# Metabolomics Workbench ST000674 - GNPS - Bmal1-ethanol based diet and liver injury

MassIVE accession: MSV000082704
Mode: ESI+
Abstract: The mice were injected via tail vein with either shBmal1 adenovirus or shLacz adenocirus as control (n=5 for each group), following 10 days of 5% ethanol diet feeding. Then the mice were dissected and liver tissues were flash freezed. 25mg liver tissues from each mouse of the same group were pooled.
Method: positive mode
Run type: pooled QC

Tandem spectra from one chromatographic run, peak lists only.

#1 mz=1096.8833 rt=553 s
# > 50 %
369.3481,671.5699,1096.8887
# 15–50 %
706.6091,706.6339,1061.8878
# 4–15 %
367.3348,369.3767,391.2830,677.4922

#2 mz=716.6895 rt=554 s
# > 50 %
716.6884
# 15–50 %
59.0635

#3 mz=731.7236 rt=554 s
# > 50 %
731.7250
# 15–50 %
74.0978,184.0738,370.3569,671.5956
# 4–15 %
369.3511,369.3720,640.6246,696.5724
# ≤ 4 %
303.2436

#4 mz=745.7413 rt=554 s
# > 50 %
88.1137,745.7411
# 4–15 %
184.0740,687.5687
# ≤ 4 %
88.0770,185.0759,384.3748,687.6000

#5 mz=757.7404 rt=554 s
# > 50 %
697.5912,757.7378
# 15–50 %
100.1132,337.2385,338.2476
# 4–15 %
184.0721,398.2985,417.3164,637.5422
# ≤ 4 %
669.5618

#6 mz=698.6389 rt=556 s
# > 50 %
425.3616,439.3779,453.3928,481.4240
# 15–50 %
369.3511,370.3574,509.4555,523.4678,537.4865,663.6146

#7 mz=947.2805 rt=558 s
# > 50 %
947.2750
# ≤ 4 %
59.0631,74.0991,604.5425,663.5027,664.5031,690.5055,883.7537,883.7800

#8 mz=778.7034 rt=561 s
# > 50 %
778.6948
# 15–50 %
88.1136,743.6213
# 4–15 %
221.0487,473.3286,725.6107,761.6277
# ≤ 4 %
116.1438,461.2901,489.3259

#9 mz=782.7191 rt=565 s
# > 50 %
782.7198
# 15–50 %
88.1138,184.0728
# 4–15 %
523.4710,551.5030
# ≤ 4 %
495.4411,509.4170,599.4998,723.4908

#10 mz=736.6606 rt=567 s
# > 50 %
736.6543
# 15–50 %
701.5792
# 4–15 %
74.0985,178.9982,369.3444,431.2791,463.3682,577.5146,701.6318,719.5908

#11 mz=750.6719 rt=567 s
# > 50 %
750.6683
# 4–15 %
88.1140,477.3926,549.4858
# ≤ 4 %
451.3789,453.3958,479.4072,493.4255,505.4233,563.5043

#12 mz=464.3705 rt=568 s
# > 50 %
74.0986
# 4–15 %
88.1180,149.0215,341.0236,405.3762,447.1205
# ≤ 4 %
88.1111,177.0810,241.2143,343.0113

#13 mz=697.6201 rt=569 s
# > 50 %
697.6220
# 15–50 %
582.5419
# 4–15 %
59.0639,369.3474,370.3559,580.5278,680.5633
# ≤ 4 %
161.1355,662.6003,680.5922

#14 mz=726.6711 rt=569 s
# > 50 %
726.6652
# 15–50 %
481.4235,509.4563
# 4–15 %
88.1139,453.3904,467.4079,537.4926
# ≤ 4 %
439.3746,495.4346,523.4700

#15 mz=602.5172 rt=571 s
# > 50 %
602.5198
# 15–50 %
88.1135
# 4–15 %
416.2458,417.2532
# ≤ 4 %
89.0587,525.2364,555.2774

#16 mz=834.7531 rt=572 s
# > 50 %
834.7479
# 15–50 %
88.1140,575.5004
# 4–15 %
549.4857,577.5203,603.5326
# ≤ 4 %
184.0733,521.4587,547.4727,817.6856

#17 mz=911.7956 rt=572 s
# > 50 %
600.5042,602.5198
# 15–50 %
599.4985,601.5150,894.7172
# 4–15 %
614.4857,876.7081
# ≤ 4 %
88.1133,612.4684,613.4838

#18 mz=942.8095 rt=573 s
# > 50 %
907.7711,942.8034
# 15–50 %
605.5477,625.5170
# 4–15 %
577.5178,579.5249,603.5306,623.4997,651.5350
# ≤ 4 %
285.2208

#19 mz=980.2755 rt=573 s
# > 50 %
980.2737
# 4–15 %
281.0505,341.0170,355.0692,429.0876,503.1061
# ≤ 4 %
221.0832,415.0358,963.2480,963.7211

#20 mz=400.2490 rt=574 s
# > 50 %
88.1142
# 15–50 %
400.2508
# 4–15 %
383.2373
# ≤ 4 %
74.0981

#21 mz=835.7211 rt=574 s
# > 50 %
88.1139,523.4698,524.4752,576.5098,578.5220,776.5887
# 15–50 %
550.4880,604.5380,652.5984,818.6969

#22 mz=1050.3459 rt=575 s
# > 50 %
1050.3531
# 15–50 %
88.1144
# 4–15 %
937.5766
# ≤ 4 %
796.6598,845.6457

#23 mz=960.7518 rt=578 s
# > 50 %
649.5165,960.7423
# 15–50 %
88.1141,925.7927
# 4–15 %
615.5060,823.4566,878.6970,943.7318,943.7712,943.8193

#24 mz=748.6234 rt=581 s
# > 50 %
369.3511
# 15–50 %
671.5804
# 4–15 %
147.1165,161.1340,184.0690,303.2313,367.3428,688.6111
# ≤ 4 %
135.1198,229.1992

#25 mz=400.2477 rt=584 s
# > 50 %
88.1143
# 15–50 %
400.2472
# 4–15 %
74.0992,339.9513,341.1990
# ≤ 4 %
271.1565,381.9128

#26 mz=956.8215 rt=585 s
# > 50 %
956.8138
# 15–50 %
874.6945
# 4–15 %
88.1141,921.7966
# ≤ 4 %
577.5163,605.5234,619.5640,879.7335,898.6884,921.7647

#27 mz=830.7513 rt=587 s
# > 50 %
533.4545,535.4708
# 15–50 %
531.4386,545.4580,559.4720,571.4701,573.4845,585.4871,599.5017,813.6917

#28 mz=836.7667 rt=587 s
# > 50 %
836.7606
# 15–50 %
88.1135,577.5158
# 4–15 %
549.4886,551.5005
# ≤ 4 %
523.4702,563.4598,579.5278,605.5462,819.6955

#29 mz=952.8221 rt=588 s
# > 50 %
952.8193
# 4–15 %
102.1282,845.5464
# ≤ 4 %
74.0992,597.4813,621.2869,875.6024,887.6255,917.7982,935.7071

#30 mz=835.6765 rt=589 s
# > 50 %
835.6743
# 4–15 %
776.5886
# ≤ 4 %
59.0620,60.0675,184.0730,495.4414,652.5325,652.5963,776.5476,818.6929
